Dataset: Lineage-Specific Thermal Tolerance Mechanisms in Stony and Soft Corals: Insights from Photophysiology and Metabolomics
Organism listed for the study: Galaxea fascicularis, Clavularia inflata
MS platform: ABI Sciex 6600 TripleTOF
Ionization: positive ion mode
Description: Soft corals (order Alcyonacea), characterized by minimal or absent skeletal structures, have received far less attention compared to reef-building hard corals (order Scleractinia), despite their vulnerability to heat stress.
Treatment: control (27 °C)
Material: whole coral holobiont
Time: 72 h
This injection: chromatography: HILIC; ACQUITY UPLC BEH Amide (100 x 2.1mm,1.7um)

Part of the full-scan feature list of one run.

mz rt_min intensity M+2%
112.062 4.18 2.8e6 -
175.110 4.18 1.1e6 -
98.975 4.19 1.1e7 -
177.066 4.20 3.3e6 -
281.172 4.20 1.5e6 -
187.108 4.20 1.1e6 -
215.103 4.21 6.1e6 -
126.078 4.21 6.0e6 -
365.125 4.21 2.3e6 -
259.202 4.21 1.5e6 -
176.128 4.22 2.0e6 -
98.975 4.23 1.2e7 -
226.144 4.23 2.7e6 -
259.129 4.25 1.1e7 -
234.149 4.25 1.0e7 -
398.977 4.25 1.5e6 -
258.998 4.25 1.4e6 -
440.003 4.25 1.4e6 -
167.055 4.25 1.1e6 -
104.107 4.26 1.3e7 -
282.014 4.26 1.0e7 -
284.047 4.26 4.9e6 -
307.063 4.26 4.7e6 28
266.036 4.26 3.2e6 27
300.024 4.26 2.8e6 -
286.044 4.26 1.7e6 -
156.102 4.26 1.4e6 -
203.103 4.26 1.2e6 -
98.071 4.27 6.0e6 -
323.040 4.27 3.2e6 -
424.025 4.27 1.3e6 -
85.029 4.28 9.0e6 -
167.085 4.29 5.2e6 -
173.081 4.29 4.6e6 -
161.094 4.29 3.8e6 -
233.152 4.29 1.8e6 -
114.102 4.29 1.7e6 -
98.097 4.30 1.5e7 -
182.079 4.30 6.0e6 -
82.065 4.30 2.4e6 -
198.053 4.30 1.7e6 -
83.073 4.30 1.3e6 -
252.170 4.30 1.3e6 -
274.103 4.30 1.3e6 -
192.123 4.30 1.1e6 -
155.082 4.31 1.3e7 -
319.186 4.31 6.2e6 -
396.358 4.31 5.0e6 -
99.055 4.31 4.9e6 -
393.297 4.31 2.9e6 -
204.078 4.31 2.8e6 -
209.140 4.31 2.0e6 -
227.150 4.31 1.5e6 -
73.076 4.31 1.4e6 -
214.144 4.31 1.1e6 -
242.087 4.31 1.1e6 -
118.086 4.32 4.7e6 -
173.128 4.32 1.2e6 -
278.106 4.32 1.1e6 -
74.097 4.33 8.6e6 -
110.071 4.33 3.8e6 -
170.129 4.33 1.3e6 -
168.069 4.35 3.0e6 -
398.374 4.35 1.2e6 -
159.115 4.38 6.4e6 -
337.210 4.38 2.9e6 -
112.112 4.38 2.7e6 -
102.055 4.38 2.7e6 -
166.055 4.38 2.2e6 -
140.107 4.38 1.6e6 -
166.086 4.38 1.6e6 -
199.039 4.38 1.5e6 -
120.081 4.38 1.3e6 -
74.071 4.38 1.1e6 -
287.208 4.39 6.5e6 -
240.108 4.39 6.4e6 11
256.086 4.39 4.6e6 -
196.073 4.39 4.6e6 -
206.077 4.39 2.4e6 -
281.135 4.39 1.7e6 -
216.171 4.39 1.4e6 -
185.021 4.39 1.1e6 -
309.060 4.40 1.5e6 -
112.087 4.41 3.8e6 -
167.055 4.41 1.2e6 -
130.098 4.42 1.2e7 -
251.150 4.42 1.2e6 -
98.071 4.43 5.2e6 -
94.065 4.43 2.0e6 -
70.065 4.43 1.5e6 -
83.060 4.44 7.1e6 -
162.112 4.44 6.6e6 -
126.077 4.44 5.3e6 -
99.055 4.44 4.7e6 -
110.071 4.44 4.2e6 -
100.076 4.44 2.5e6 -
104.107 4.46 9.1e6 -
330.130 4.46 2.0e6 -
220.129 4.46 1.7e6 -
98.975 4.47 1.5e7 -
195.124 4.47 2.1e6 -
141.066 4.48 1.0e7 -
115.087 4.48 2.8e6 -
273.192 4.49 2.3e6 -
145.099 4.50 6.7e6 -
301.212 4.50 3.4e6 -
202.155 4.50 2.6e6 -
154.084 4.50 1.2e6 -
182.058 4.51 1.4e7 -
242.070 4.51 1.3e7 -
226.092 4.51 1.2e7 15
297.177 4.51 4.0e6 -
267.119 4.51 3.0e6 -
244.103 4.51 2.6e6 -
325.152 4.51 2.6e6 -
283.096 4.51 2.4e6 -
116.986 4.51 1.8e6 -
298.224 4.51 1.6e6 -
184.056 4.51 1.4e6 -
369.187 4.51 1.3e6 -
323.194 4.51 1.2e6 -
249.181 4.51 1.2e6 -
168.052 4.51 1.2e6 -
384.082 4.52 2.6e6 -
257.147 4.52 1.7e6 -
368.104 4.52 1.3e6 -
358.066 4.52 1.2e6 -
400.059 4.52 1.1e6 -
82.998 4.52 1.1e6 -
241.103 4.52 1.1e6 -
84.081 4.53 7.2e6 -
200.077 4.53 4.5e6 21
160.046 4.53 4.3e6 -
216.054 4.53 4.0e6 -
77.042 4.53 3.5e6 -
235.165 4.53 3.1e6 -
258.014 4.53 2.0e6 -
185.059 4.53 1.5e6 -
239.019 4.53 1.5e6 -
156.042 4.53 1.3e6 -
119.083 4.53 1.1e6 -
166.051 4.54 1.0e7 -
183.061 4.54 9.4e6 -
99.055 4.54 4.3e6 -
300.024 4.54 3.8e6 -
412.353 4.54 2.4e6 -
286.044 4.54 1.7e6 -
338.968 4.54 1.5e6 -
267.049 4.54 1.3e6 -
262.038 4.55 3.1e6 -
440.003 4.55 2.1e6 -
258.998 4.55 2.1e6 -
182.066 4.55 1.4e6 -
146.081 4.57 4.9e6 -
247.201 4.57 4.2e6 -
322.990 4.57 2.8e6 -
281.030 4.57 2.4e6 -
308.064 4.57 1.8e6 -
176.092 4.57 1.8e6 -
298.978 4.57 1.2e6 -
139.018 4.57 1.2e6 -
167.048 4.58 1.4e7 -
97.991 4.58 3.0e6 -
424.025 4.58 1.7e6 -
292.049 4.58 1.4e6 -
282.014 4.59 1.2e7 14
297.991 4.59 5.9e6 -
284.046 4.59 5.8e6 -
265.052 4.59 4.6e6 -
266.036 4.59 3.6e6 32
242.036 4.59 3.2e6 33
398.977 4.59 2.4e6 -
240.987 4.59 1.9e6 -
274.975 4.59 1.6e6 -
158.012 4.60 1.2e7 -
240.003 4.60 5.3e6 -
143.036 4.60 5.0e6 -
323.040 4.60 3.7e6 -
256.965 4.60 3.7e6 -
197.992 4.60 3.3e6 -
143.995 4.60 2.1e6 -
382.999 4.60 2.0e6 -
200.026 4.60 2.0e6 -
340.988 4.60 1.8e6 -
382.015 4.60 1.3e6 -
121.032 4.61 5.5e6 -
307.062 4.61 5.1e6 -
297.185 4.61 3.1e6 -
184.045 4.63 1.4e6 -
285.144 4.64 1.5e7 -
104.103 4.64 7.8e6 -
223.041 4.64 3.1e6 -
179.005 4.65 1.0e7 -
182.079 4.65 5.0e6 -
258.065 4.65 3.5e6 -
242.087 4.65 3.3e6 -
142.086 4.65 3.0e6 -
263.196 4.65 2.5e6 -
86.097 4.67 1.4e6 -
255.980 4.67 1.4e6 -
283.114 4.67 1.1e6 -
104.103 4.69 5.5e6 -
98.096 4.69 1.6e6 -
272.197 4.70 3.3e6 -
115.087 4.72 2.9e6 -
126.077 4.75 4.5e6 -
405.150 4.75 1.7e6 -
115.087 4.78 7.7e6 -
221.124 4.78 2.7e6 -
192.123 4.78 1.5e6 -
184.058 4.78 1.4e6 -
177.066 4.78 1.2e6 -
83.060 4.79 6.1e6 -
204.123 4.79 4.6e6 -
125.071 4.79 1.5e6 -
169.061 4.79 1.4e6 -
220.129 4.79 1.1e6 -
148.097 4.80 3.2e6 -
156.032 4.80 1.6e6 -
393.297 4.80 1.3e6 -
219.145 4.81 4.3e6 -
201.123 4.81 1.7e6 -
155.129 4.82 2.5e6 -
190.107 4.83 2.9e6 -
182.074 4.83 2.0e6 -
500.245 4.84 1.4e7 -
357.142 4.84 8.8e6 -
162.104 4.84 4.8e6 -
402.260 4.84 3.5e6 -
413.176 4.85 3.2e6 -
89.079 4.85 2.8e6 -
276.075 4.85 2.6e6 -
114.091 4.86 1.5e7 -
242.087 4.86 1.5e7 -
258.065 4.86 1.4e7 -
260.098 4.86 4.7e6 -
417.705 4.86 4.2e6 -
576.794 4.86 3.6e6 -
283.114 4.88 6.8e6 -
409.716 4.88 6.7e6 -
489.260 4.88 4.5e6 -
251.625 4.88 3.6e6 -
142.086 4.88 3.2e6 -
659.344 4.88 3.2e6 -
568.805 4.88 2.8e6 -
102.055 4.89 9.5e6 -
497.250 4.89 7.4e6 -
796.455 4.89 3.8e6 -
299.091 4.89 3.6e6 -
727.895 4.89 3.1e6 -
79.797 4.89 1.6e6 -
75.047 4.89 1.2e6 -
401.177 4.90 1.3e7 20
333.202 4.90 1.1e7 -
417.154 4.90 7.5e6 -
560.267 4.90 3.7e6 -
244.085 4.90 2.9e6 -
355.184 4.92 3.1e6 -
166.051 4.92 2.9e6 -
303.192 4.92 2.6e6 -
143.036 4.93 2.4e6 -
125.026 4.93 2.1e6 -
144.033 4.93 1.9e6 -
160.054 4.93 1.9e6 -
126.022 4.93 1.5e6 -
160.062 4.94 1.9e6 -
85.040 4.94 1.9e6 -
125.082 4.94 1.8e6 -
100.076 4.95 1.1e7 -
162.104 4.95 3.6e6 -
112.076 4.95 3.0e6 -
155.129 4.95 2.6e6 -
160.126 4.95 1.9e6 -
160.113 4.96 5.0e6 -
160.069 4.96 3.6e6 -
174.136 4.97 3.7e6 -
161.109 4.97 2.5e6 -
156.113 4.99 8.6e6 -
113.107 4.99 3.4e6 -
325.173 4.99 1.5e6 -
111.092 5.00 2.2e6 -
554.235 5.00 1.9e6 -
112.087 5.00 1.5e6 -
96.081 5.00 1.5e6 -
218.150 5.00 1.3e6 -
250.053 5.00 1.2e6 -
115.087 5.01 1.3e7 -
228.072 5.01 3.9e6 -
172.097 5.01 2.8e6 -
147.078 5.01 2.8e6 -
96.044 5.01 1.3e6 -
343.147 5.01 1.3e6 -
154.061 5.01 1.1e6 -
168.063 5.01 1.1e6 -
410.276 5.02 3.5e6 -
244.049 5.02 3.2e6 -
325.131 5.02 2.2e6 -
269.098 5.02 1.3e6 -
85.028 5.03 1.0e7 -
318.116 5.03 7.3e6 -
128.071 5.03 6.6e6 -
190.107 5.03 2.1e6 -
200.032 5.03 1.5e6 -
137.082 5.03 1.4e6 -
187.108 5.03 1.1e6 -
324.276 5.03 1.1e6 -
277.089 5.04 9.0e6 -
361.161 5.04 3.6e6 -
145.050 5.04 2.7e6 -
205.121 5.04 2.6e6 -
101.035 5.04 1.2e6 -
184.058 5.05 6.6e6 -
402.260 5.05 3.0e6 -
192.079 5.05 2.7e6 -
185.082 5.05 1.8e6 -
189.113 5.05 1.3e6 -
186.077 5.05 1.3e6 -
244.167 5.06 6.4e6 -
423.308 5.06 2.2e6 -
173.082 5.07 1.8e6 -
104.111 5.07 1.3e6 -
101.071 5.08 4.9e6 -
274.103 5.08 4.9e6 -
180.077 5.08 3.9e6 -
130.086 5.08 3.4e6 -
203.103 5.08 2.3e6 -
398.374 5.08 2.0e6 -
220.129 5.08 1.9e6 -
164.093 5.08 1.5e6 -
415.171 5.08 1.3e6 -
285.145 5.08 1.2e6 -
126.077 5.10 6.3e6 -
118.086 5.10 6.2e6 -
679.282 5.10 3.4e6 -
276.155 5.10 3.3e6 -
100.087 5.10 1.6e6 -
244.129 5.10 1.3e6 -
228.145 5.11 6.8e6 -
204.106 5.11 3.7e6 -
90.055 5.11 2.7e6 -
146.092 5.11 2.0e6 -
214.144 5.11 1.9e6 -
472.254 5.11 1.7e6 -
196.096 5.11 1.5e6 -
177.066 5.11 1.3e6 -
73.076 5.11 1.2e6 -
301.139 5.12 6.7e6 -
206.138 5.12 2.6e6 -
162.085 5.12 2.4e6 -
162.067 5.12 2.3e6 -
71.060 5.13 2.1e6 -
112.051 5.13 1.1e6 -
104.071 5.15 9.6e6 -
156.113 5.15 5.8e6 -
193.020 5.15 3.6e6 -
333.213 5.15 2.6e6 -
101.095 5.15 1.6e6 -
86.060 5.16 9.4e6 -
87.044 5.16 7.9e6 -
88.087 5.16 5.2e6 -
141.005 5.17 1.2e6 -
245.149 5.18 4.5e6 -
97.076 5.21 5.3e6 -
289.139 5.21 5.2e6 -
220.129 5.21 1.8e6 -
159.067 5.21 1.1e6 -
196.133 5.22 4.2e6 -
100.051 5.22 3.3e6 -
112.062 5.22 2.7e6 -
163.073 5.22 1.9e6 -
103.050 5.22 1.1e6 -
144.066 5.23 3.9e6 -
206.113 5.23 2.2e6 -
177.066 5.23 1.6e6 -
198.112 5.23 1.2e6 -
116.082 5.23 1.2e6 -
190.144 5.23 1.1e6 -
127.087 5.23 1.1e6 -
114.091 5.24 1.1e7 -
212.128 5.24 9.2e6 -
116.071 5.24 4.8e6 -
161.094 5.24 4.2e6 -
124.087 5.24 4.2e6 -
190.108 5.24 3.1e6 -
165.058 5.24 2.2e6 -
102.055 5.24 1.8e6 -
420.149 5.24 1.4e6 -
138.066 5.24 1.3e6 -
137.082 5.24 1.3e6 -
75.055 5.24 1.1e6 -
83.060 5.25 7.9e6 -
126.077 5.25 7.4e6 -
122.071 5.25 5.8e6 -
178.107 5.25 5.7e6 -
84.081 5.25 2.0e6 -
322.990 5.25 1.6e6 -
247.004 5.25 1.2e6 -
239.139 5.26 4.7e6 -
120.102 5.26 3.8e6 -
285.192 5.26 2.7e6 -
